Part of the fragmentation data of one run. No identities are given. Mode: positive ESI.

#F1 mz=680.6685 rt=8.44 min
Big peaks, 40-100%: 680.665 | Mid-size peaks, 10-40%: 663.453, 575.504, 407.316, 383.315, 59.062 | Small peaks, 0-10%: 607.393, 604.601, 551.327, 409.333

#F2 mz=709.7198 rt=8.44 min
Big peaks, 40-100%: 709.717 | Mid-size peaks, 10-40%: 604.599, 88.113 | Small peaks, 0-10%: 664.449, 622.611, 586.604, 264.268, 236.236, 59.061

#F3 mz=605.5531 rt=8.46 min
Big peaks, 40-100%: 605.554, 236.237 | Mid-size peaks, 10-40%: 587.591, 265.272, 264.269, 237.241 | Small peaks, 0-10%: 335.174, 255.253, 254.247, 224.236

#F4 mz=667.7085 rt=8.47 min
Big peaks, 40-100%: 632.570 | Mid-size peaks, 10-40%: 650.584, 604.602, 368.324, 367.322, 340.292, 339.290 | Small peaks, 0-10%: 649.632, 622.612, 236.237

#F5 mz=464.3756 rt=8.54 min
Big peaks, 40-100%: 464.382, 74.098 | Mid-size peaks, 10-40%: 431.076, 88.114 | Small peaks, 0-10%: 447.121, 434.334, 343.015

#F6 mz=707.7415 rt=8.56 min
Big peaks, 40-100%: 662.640, 644.633, 59.062 | Mid-size peaks, 10-40%: 648.626, 630.621, 606.614, 410.333, 278.284, 102.127 | Small peaks, 0-10%: 602.523

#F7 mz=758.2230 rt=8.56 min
Big peaks, 40-100%: 758.220 | Mid-size peaks, 10-40%: 503.110, 281.050, 184.073 | Small peaks, 0-10%: 429.084, 415.039, 355.073, 341.016, 221.086, 147.066

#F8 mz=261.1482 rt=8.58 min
Big peaks, 40-100%: 201.061, 158.997, 99.979, 98.976 | Mid-size peaks, 10-40%: 220.093, 219.094, 160.030, 159.030, 141.012, 139.999

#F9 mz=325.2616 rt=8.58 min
Big peaks, 40-100%: 325.262, 88.114 | Mid-size peaks, 10-40%: 283.194, 242.188, 240.173, 238.154, 223.112, 220.967, 208.169, 156.072

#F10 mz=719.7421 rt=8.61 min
Big peaks, 40-100%: 719.736 | Mid-size peaks, 10-40%: 618.624, 88.113 | Small peaks, 0-10%: 702.577, 659.614, 632.664, 632.629, 604.535, 600.617, 579.531

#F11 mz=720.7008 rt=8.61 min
Big peaks, 40-100%: 720.700 | Mid-size peaks, 10-40%: 579.538 | Small peaks, 0-10%: 619.621, 605.560, 605.538, 601.615, 369.348, 335.221, 88.112, 59.063

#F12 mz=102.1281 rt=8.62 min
Big peaks, 40-100%: 102.129 | Mid-size peaks, 10-40%: 60.085, 60.048, 58.068 | Small peaks, 0-10%: 74.099, 72.084, 57.074, 53.005

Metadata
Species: Homo sapiens
Clinical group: scleroderma, low risk of PAH
Treatment: rest
Method: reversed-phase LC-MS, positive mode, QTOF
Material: plasma
Study: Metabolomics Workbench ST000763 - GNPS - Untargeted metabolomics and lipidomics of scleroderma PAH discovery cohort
